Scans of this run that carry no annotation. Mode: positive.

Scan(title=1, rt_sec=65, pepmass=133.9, mass=[85.2,88.9,97.9,106.9,116.9,124.9,125.9,133.9], rel=[7,74,100,65,100,69,53,46])

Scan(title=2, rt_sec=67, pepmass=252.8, mass=[55.9,64.1,77.2,116.0,122.9,138.9,138.9,158.9,162.8,166.8,168.8,170.9,174.9,198.8,200.9,201.9,201.9,208.8,213.8,214.9,216.8,217.8,234.0,234.8,235.8,236.8,237.8,252.8], rel=[31,40,27,31,27,27,33,27,25,27,26,24,27,72,37,30,30,36,28,45,100,25,48,56,45,33,25,59])

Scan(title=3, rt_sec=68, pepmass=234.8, mass=[53.8,74.6,75.4,92.1,104.9,117.8,130.9,134.6,138.9,149.0,158.9,160.8,170.9,180.8,182.9,184.9,196.3,198.8,199.8,200.8,203.9,208.8,211.8,216.8,218.8,221.0,232.9,234.8], rel=[19,23,20,29,19,20,25,22,19,20,25,12,26,18,15,35,9,31,24,27,20,18,33,28,24,31,24,100])

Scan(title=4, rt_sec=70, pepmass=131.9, mass=[88.9,95.9,97.9,98.4,98.4,106.9,107.9,112.0,116.9,124.9], rel=[27,100,85,85,46,58,68,56,25,89])

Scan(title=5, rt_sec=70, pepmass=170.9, mass=[62.9,68.4,77.3,84.5,88.9,93.5,97.9,107.9,113.9,116.9,118.9,126.4,127.0,128.9,129.0,129.9,130.0,131.9,133.9,134.5,134.9,135.9,135.9,136.9,148.0,152.9,154.9,170.8], rel=[20,21,29,41,31,31,31,38,23,75,16,25,31,22,25,18,35,32,68,24,81,23,21,35,25,100,25,25])

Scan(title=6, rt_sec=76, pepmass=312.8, mass=[71.7,136.9,149.0,156.1,156.8,178.8,183.0,194.9,201.4,214.8,224.8,226.8,227.8,236.9,258.8,260.8,270.3,272.8,274.8,276.8,277.0,277.8,278.7,294.8,296.8,299.4,300.8,312.8], rel=[31,19,27,22,23,25,24,21,17,24,26,20,17,19,18,47,27,28,17,66,17,19,25,100,48,21,21,19])

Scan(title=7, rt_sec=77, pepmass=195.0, mass=[46.7,87.9,89.5,110.0,116.9,117.4,118.9,120.8,132.9,134.9,138.9,145.9,156.9,158.9,160.7,162.4,170.9,171.0,172.9,173.1,174.6,174.9,192.9], rel=[40,48,47,37,20,34,45,25,36,70,35,32,34,36,38,9,32,43,41,31,44,100,36])

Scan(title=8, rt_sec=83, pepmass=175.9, mass=[56.2,76.0,83.8,90.9,92.8,92.9,108.9,120.9,122.9,124.9,127.0,132.8,133.9,134.9,136.9,138.9,155.3,156.9,156.9,157.9,157.9,158.9,164.9,171.0,172.9,173.7,175.9,175.9], rel=[27,25,26,17,25,22,19,30,24,30,21,19,30,27,23,46,24,30,100,19,16,35,38,28,37,11,28,31])

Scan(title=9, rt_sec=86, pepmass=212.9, mass=[76.3,88.9,88.9,90.3,97.9,106.9,115.9,116.9,119.5,120.2,120.9,124.9,127.8,133.9,134.4,134.9,138.9,142.9,145.4,147.9,152.9,154.9,156.9,163.9,176.9,188.0,191.9,196.5], rel=[19,22,30,20,22,19,28,18,20,21,20,68,27,100,19,18,18,27,20,19,21,24,17,29,18,20,22,18])

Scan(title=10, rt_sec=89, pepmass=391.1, mass=[109.1,119.0,149.0,152.9,162.3,197.8,241.8,244.8,269.3,271.3,275.3,276.7,280.3,282.7,300.2,308.8,314.7,316.7,327.8,330.7,330.9,331.7,337.8,352.8,354.7,356.7,358.7,375.2], rel=[23,29,100,26,28,24,24,30,23,32,25,27,24,27,34,24,31,26,32,30,24,30,28,31,38,27,31,25])

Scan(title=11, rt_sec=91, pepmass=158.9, mass=[48.7,49.5,57.4,65.3,81.5,88.5,89.7,97.9,98.9,106.9,107.0,116.2,116.2,116.4,116.9,116.9,120.9,124.9,125.4,133.9,134.0,134.9,138.9,142.9,143.9,148.9,153.9,156.9], rel=[19,25,18,25,19,29,10,26,20,45,9,10,19,28,27,26,16,41,25,100,13,29,19,29,33,18,18,22])

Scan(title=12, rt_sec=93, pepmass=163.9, mass=[74.2,84.7,97.9,99.9,100.9,106.9,107.0,108.4,113.9,115.9,116.4,120.0,122.9,123.4,124.9,132.9,133.0,133.9,134.4,134.9,135.9,136.9,140.0,142.9,143.4,143.9,145.9,152.9], rel=[32,28,27,32,30,37,22,27,40,29,26,25,32,23,32,27,26,100,35,35,29,41,22,40,33,25,25,23])

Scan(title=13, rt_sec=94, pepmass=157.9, mass=[52.9,55.3,70.8,73.7,88.9,95.3,97.9,107.4,116.9,120.9,124.9,133.9,134.9,134.9,138.9,140.9,142.9,143.4,148.9,152.9,152.9], rel=[36,26,18,32,35,39,87,35,65,43,29,100,57,35,32,23,64,36,22,18,32])

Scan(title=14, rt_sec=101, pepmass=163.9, mass=[97.9,104.0,106.7,106.9,115.9,116.9,117.9,124.9,124.9,124.9,125.2,126.6,133.9,133.9,134.9,134.9,136.9,138.9,142.9,144.9], rel=[40,24,12,39,56,25,39,47,32,18,44,15,100,50,32,42,57,35,39,45])

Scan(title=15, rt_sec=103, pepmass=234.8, mass=[52.5,98.9,118.2,120.9,133.7,134.9,138.0,138.9,156.9,163.0,167.9,168.9,168.9,172.9,194.8,196.8,197.9,198.8,199.9,204.8,205.8,206.9,214.8,216.8,221.8,223.9,228.8,234.8], rel=[21,12,22,20,14,14,13,14,15,22,14,20,17,15,21,11,22,100,19,19,14,18,17,38,28,15,15,16])

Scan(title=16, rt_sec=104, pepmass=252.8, mass=[66.8,68.7,89.4,105.8,124.1,134.9,139.3,147.9,152.9,165.9,173.9,177.8,178.9,194.0,194.8,196.8,198.8,198.9,199.8,200.8,212.8,216.8,217.8,230.8,234.8,235.8,239.8,252.8], rel=[28,21,23,34,45,38,24,23,29,29,26,22,27,29,25,27,82,29,24,24,21,90,37,21,100,43,26,65])

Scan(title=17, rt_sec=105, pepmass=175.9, mass=[56.9,69.6,71.4,73.4,100.9,116.9,118.5,120.9,122.9,124.9,131.8,133.9,134.9,138.9,139.9,139.9,140.9,150.9,154.8,156.9,157.9,158.5,158.9,164.9,168.9,171.0,172.9,175.9], rel=[22,31,26,41,24,60,25,39,18,41,29,30,27,96,22,30,25,78,18,100,25,25,38,30,18,27,21,22])

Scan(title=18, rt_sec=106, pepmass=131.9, mass=[98.4,104.9,121.1,130.3], rel=[100,87,11,15])

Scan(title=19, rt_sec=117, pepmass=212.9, mass=[60.4,88.9,89.4,89.9,97.9,106.9,115.9,118.9,122.9,124.9,132.9,133.9,134.4,134.9,142.9,143.9,145.9,146.4,154.9,156.9,163.9,165.9,168.9,170.9,171.9,174.9,194.6,194.8], rel=[14,14,14,19,12,31,21,16,11,18,17,100,17,15,13,14,14,15,13,13,11,12,12,14,17,32,16,18])

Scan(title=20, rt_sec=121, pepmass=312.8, mass=[45.9,74.2,119.2,149.0,152.9,162.9,170.9,200.3,206.8,227.8,244.9,251.0,257.8,258.8,259.1,264.3,276.8,278.8,281.8,286.8,294.8,295.8,296.8,312.8], rel=[31,35,30,28,27,20,32,36,48,34,12,25,37,26,9,4,20,19,37,25,100,20,51,31])

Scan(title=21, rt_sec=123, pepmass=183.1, mass=[54.0,62.1,63.4,88.9,89.4,89.9,97.9,98.9,101.9,106.9,113.9,116.9,116.9,120.9,124.9,125.4,125.9,133.9,134.9,136.9,137.1,138.9,145.9,148.9,154.9,163.9,164.9,170.9], rel=[32,32,32,31,28,30,98,24,55,100,28,37,24,28,53,32,28,88,77,23,25,31,31,24,26,31,24,29])

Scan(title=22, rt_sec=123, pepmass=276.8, mass=[78.3,134.9,144.8,147.0,150.0,152.9,156.9,166.9,170.9,172.8,178.8,180.9,182.9,193.8,198.9,212.8,216.8,217.9,218.9,227.8,228.3,231.8,233.8,234.9,236.8,248.8,252.6,252.8], rel=[28,39,29,40,40,39,29,39,41,32,37,52,50,35,32,29,54,42,46,32,37,43,45,100,33,43,29,32])

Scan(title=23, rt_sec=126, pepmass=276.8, mass=[98.9,128.9,134.9,138.1,138.9,162.9,165.9,173.9,180.9,183.0,187.8,191.9,195.0,198.8,212.8,213.3,216.8,217.8,218.8,221.8,227.8,234.8,235.4,236.8,236.8,238.8,239.6,275.2], rel=[51,58,100,44,45,24,55,45,88,39,44,48,41,38,47,57,39,40,31,5,53,29,20,32,54,51,14,5])

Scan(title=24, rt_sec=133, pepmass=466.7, mass=[56.1,214.0,257.3,273.3,282.1,312.7,319.7,331.2,332.7,335.7,338.8,347.7,352.7,353.7,369.7,370.7,370.8,379.6,389.7,390.7,392.6,396.3,399.9,406.6,426.7,426.8,432.6,448.7], rel=[30,40,39,12,33,41,22,37,35,10,31,30,26,15,26,100,47,25,32,34,31,12,34,32,44,21,22,29])

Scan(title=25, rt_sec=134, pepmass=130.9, mass=[51.6,116.9,118.9,125.7], rel=[11,100,87,20])

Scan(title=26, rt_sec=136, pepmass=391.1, mass=[149.0,150.9,168.4,175.6,208.8,214.9,215.8,248.8,255.0,270.3,274.8,295.1,302.7,309.8,312.8,328.7,329.7,330.3,332.3,337.7,346.7,354.7,355.7,356.7,356.7,358.7,368.7,372.7], rel=[100,48,48,27,28,29,35,25,26,30,35,29,53,33,34,32,30,52,30,40,28,29,31,34,32,29,29,33])

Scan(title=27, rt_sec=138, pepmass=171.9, mass=[49.2,88.9,90.9,106.9,108.4,116.9,116.9,117.5,118.9,118.9,124.9,133.9,134.9,135.9,136.9,138.9,138.9,147.9,152.9,154.9,155.0,155.2,156.9,158.9,166.9], rel=[14,30,15,20,5,100,24,17,26,22,36,29,25,22,23,19,41,22,22,19,5,8,23,18,19])

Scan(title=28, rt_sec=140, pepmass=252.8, mass=[48.6,54.7,101.6,107.3,116.0,125.2,133.4,133.9,158.9,165.4,167.8,195.1,197.8,198.8,201.8,202.8,208.8,208.9,210.9,216.8,217.8,223.9,227.8,234.8,235.8,236.8,237.8,252.8], rel=[15,14,15,16,16,17,15,15,23,17,21,17,15,56,15,20,21,15,15,100,20,16,17,97,21,22,16,30])

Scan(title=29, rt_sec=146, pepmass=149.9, mass=[74.7,116.9,134.9], rel=[26,26,100])

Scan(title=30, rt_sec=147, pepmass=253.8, mass=[45.1,53.0,69.9,113.0,121.9,154.8,156.4,156.9,158.9,165.8,167.8,170.2,180.8,182.9,194.0,198.8,199.8,208.8,214.5,214.9,216.8,217.8,218.8,219.8,220.8,234.8,235.9,236.8], rel=[20,20,17,19,18,16,26,31,16,14,40,26,25,16,26,61,16,23,18,15,81,19,19,15,15,100,16,32])

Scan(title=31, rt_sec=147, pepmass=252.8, mass=[96.2,117.6,119.9,134.9,164.0,164.4,178.9,180.5,182.9,183.8,183.9,186.3,192.9,194.4,198.8,199.8,203.8,205.8,208.8,213.8,216.8,216.8,217.8,218.8,220.4,234.8,236.8,252.8], rel=[23,28,23,35,36,29,30,30,23,26,30,27,23,24,67,26,28,23,30,31,25,70,24,30,33,100,23,81])

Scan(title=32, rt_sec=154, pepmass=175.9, mass=[46.7,49.2,56.8,64.6,76.1,97.9,106.9,114.7,115.9,116.9,118.9,120.9,120.9,121.6,122.9,123.7,129.6,134.9,138.9,140.9,142.9,143.9,145.9,156.9,157.9,158.9,163.9,175.9], rel=[23,25,39,25,29,28,32,24,25,32,24,27,22,29,25,29,24,22,44,54,34,38,32,100,26,24,31,61])

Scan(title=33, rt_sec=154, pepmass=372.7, mass=[130.9,152.9,162.9,168.2,219.0,226.8,258.8,260.8,274.8,290.8,315.0,316.7,318.7,321.2,329.7,334.7,336.7,338.7,346.7,354.7,355.5,355.7,356.7,356.7,372.7], rel=[46,26,31,29,27,39,25,33,54,48,38,29,67,49,42,20,100,44,28,81,15,32,25,21,50])

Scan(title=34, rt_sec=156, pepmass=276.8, mass=[74.3,134.9,144.9,146.9,147.9,152.9,158.9,162.9,179.8,183.8,184.9,186.9,197.8,198.8,198.9,211.8,212.8,221.8,226.8,234.8,236.8,237.8,238.8,239.9,244.3,252.8,262.3,272.8], rel=[21,100,23,33,21,36,22,22,24,25,21,32,26,27,24,22,22,35,33,98,61,24,30,27,26,31,34,24])

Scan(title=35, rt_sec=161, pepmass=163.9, mass=[89.3,102.9,115.9,116.9,120.9,124.9,133.9,137.4,140.0,154.8,154.9,156.9], rel=[38,50,40,100,60,50,58,41,47,49,43,45])

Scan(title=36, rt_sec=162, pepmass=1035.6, mass=[115.0,137.4,187.0,469.1,516.4,692.1,714.0,747.3,871.6,899.7,902.3,926.7,943.6,943.7,944.6,946.6,947.0,948.0,948.4], rel=[68,5,52,40,68,14,36,30,30,35,10,17,54,32,100,18,13,23,9])

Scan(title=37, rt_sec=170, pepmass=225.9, mass=[63.1,72.8,91.0,94.9,95.6,96.9,98.6,102.9,104.9,108.9,109.4,118.9,120.9,122.9,138.9,138.9,138.9,140.9,141.9,156.9,166.9,174.8,174.9,179.0,184.9,188.5,198.9,223.3], rel=[38,32,28,19,20,32,31,25,32,11,10,33,53,34,24,100,44,34,31,34,68,35,48,27,60,4,34,15])

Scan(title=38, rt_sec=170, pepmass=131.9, mass=[45.7,106.9,116.9,120.9,124.9,125.2], rel=[52,100,78,80,78,20])

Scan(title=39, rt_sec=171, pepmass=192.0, mass=[86.5,108.0,116.9,122.9,134.0,134.9,135.0,135.9,136.9,150.0,151.1,152.9,163.0,181.0,192.0], rel=[49,32,39,42,31,100,32,41,23,60,39,40,56,41,36])

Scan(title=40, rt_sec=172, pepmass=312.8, mass=[145.0,158.9,185.4,189.0,190.6,197.0,223.0,225.8,227.8,242.8,248.8,258.8,259.0,260.8,276.8,277.8,278.8,286.8,290.8,291.3,294.8,294.8,295.1,296.8,296.8,306.7,311.0,312.8], rel=[51,48,83,46,63,45,54,66,48,70,70,100,70,68,100,80,48,42,49,49,94,65,44,45,45,77,42,46])

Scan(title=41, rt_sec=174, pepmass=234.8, mass=[47.3,100.9,112.9,114.4,118.5,122.9,138.9,140.9,142.9,147.3,153.9,159.0,167.8,168.9,180.8,181.4,183.4,183.8,193.9,198.8,199.8,200.9,208.8,216.8,218.8,222.3,234.8,234.9], rel=[50,59,58,45,45,39,57,49,47,40,38,41,48,39,70,46,44,68,39,76,39,42,60,77,40,46,100,39])

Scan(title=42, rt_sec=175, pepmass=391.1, mass=[119.0,149.0,174.2,186.9,199.8,202.9,268.0,272.8,283.1,285.7,290.3,292.7,304.8,307.0,309.7,314.0,314.7,318.7,320.8,320.8,339.8,354.7,359.7,365.7,370.7,389.1], rel=[32,100,4,29,29,43,22,22,13,35,35,5,41,26,30,35,27,16,26,29,41,26,43,28,26,29])

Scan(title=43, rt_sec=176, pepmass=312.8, mass=[80.5,134.9,136.9,144.9,148.9,153.0,154.1,179.9,203.9,204.0,230.8,236.8,248.8,252.8,258.8,272.8,273.8,276.8,277.8,277.8,278.8,280.0,284.9,290.8,294.8,296.8,300.3,312.8], rel=[20,29,34,36,34,20,21,44,33,58,44,38,35,48,51,27,29,52,41,22,53,29,34,32,100,52,37,49])

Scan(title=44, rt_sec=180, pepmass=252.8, mass=[97.9,115.0,116.6,133.9,158.9,162.9,163.9,164.9,165.9,171.5,180.8,181.8,181.9,184.9,198.8,199.8,216.8,217.8,218.8,219.8,232.8,233.9,234.8,235.8,235.8,236.8,248.8,252.8], rel=[12,14,14,16,11,12,17,14,14,13,13,11,14,11,24,14,36,23,13,15,12,18,100,18,12,15,15,19])

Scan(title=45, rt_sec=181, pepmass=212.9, mass=[67.4,90.9,97.9,106.9,112.9,117.9,119.9,124.9,124.9,126.4,130.0,130.9,133.9,133.9,134.9,134.9,135.0,138.2,142.9,152.8,154.9,156.9,156.9,162.8,163.9,164.4,178.9,212.8], rel=[45,41,42,42,38,41,52,39,38,55,42,46,81,36,42,70,37,46,100,50,46,53,73,51,45,41,42,54])

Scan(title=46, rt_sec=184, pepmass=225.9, mass=[53.6,87.5,95.1,96.9,101.9,102.9,104.9,120.9,122.9,127.0,127.5,134.9,138.9,146.0,147.4,151.0,153.2,156.9,166.9,167.9,168.9,171.0,172.9,173.9,174.9,175.9,191.8,202.9], rel=[30,35,29,29,54,42,36,100,29,47,39,40,33,36,31,29,38,94,77,30,31,34,34,32,43,37,38,31])

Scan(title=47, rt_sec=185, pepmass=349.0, mass=[170.8,227.8,230.8,238.0,239.8,242.8,242.8,244.8,247.9,254.9,257.8,260.8,261.3,262.3,275.8,277.8,288.8,290.8,291.3,291.8,292.7,299.8,301.3,313.4,323.8,329.7,330.8,349.0], rel=[26,24,27,26,21,31,23,33,28,21,34,25,22,28,26,34,25,32,33,21,20,34,30,20,22,24,26,100])

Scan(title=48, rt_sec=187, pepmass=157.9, mass=[89.9,97.9,106.9,112.1,115.0,115.9,116.9,116.9,124.9,133.9,134.9,138.9,142.9,143.4,152.9,153.9], rel=[39,82,46,35,56,99,32,49,42,100,49,44,79,45,33,46])

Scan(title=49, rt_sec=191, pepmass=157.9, mass=[73.1,80.9,97.9,98.0,99.3,106.9,115.9,116.9,116.9,117.9,118.5,118.8,121.9,123.2,124.9,130.0,132.9,133.9,138.9,149.9], rel=[10,17,25,10,3,20,23,41,22,27,9,9,10,25,53,20,24,100,18,15])

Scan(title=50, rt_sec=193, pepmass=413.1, mass=[90.3,191.1,202.0,236.0,243.1,248.0,271.4,298.8,299.8,302.8,304.7,307.1,307.7,314.7,316.7,320.9,325.0,327.7,328.7,332.1,336.8,349.9,350.7,352.7,354.7,373.7,388.7,391.9], rel=[63,22,30,29,48,34,29,62,56,37,30,47,29,36,37,32,50,64,38,42,36,29,54,100,57,28,28,37])

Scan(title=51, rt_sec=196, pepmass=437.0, mass=[85.8,129.2,141.9,152.0,197.0,205.0,223.8,225.9,252.5,253.8,304.9,305.8,314.7,322.0,339.7,343.1,358.8,379.7,387.8,392.6,395.7,396.7,398.6,399.9,414.7,421.0,437.0,437.1], rel=[14,14,13,11,20,15,21,12,19,12,16,13,12,21,19,11,15,25,15,15,17,12,11,13,13,17,100,15])

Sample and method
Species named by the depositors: Bryozoans and Tunicates
Mass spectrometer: maXis
Study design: Benthic interaction samples (mostly bryozoans and tunicates) were collected from ARMS plates in Moorea.
Preparation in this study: Extracted with ethyl acetate and methanol; UPLC-MS/MS on a Bruker maXis qTOF.
This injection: setting: ARMS plates, Moorea, Pacific Ocean; method: UPLC-MS/MS qTOF maXis; extract: ethyl acetate and methanol
Project: Moorea Interactions 2014 UPLC-MS/MS qTOF Maxis
Keywords: Test complete submission
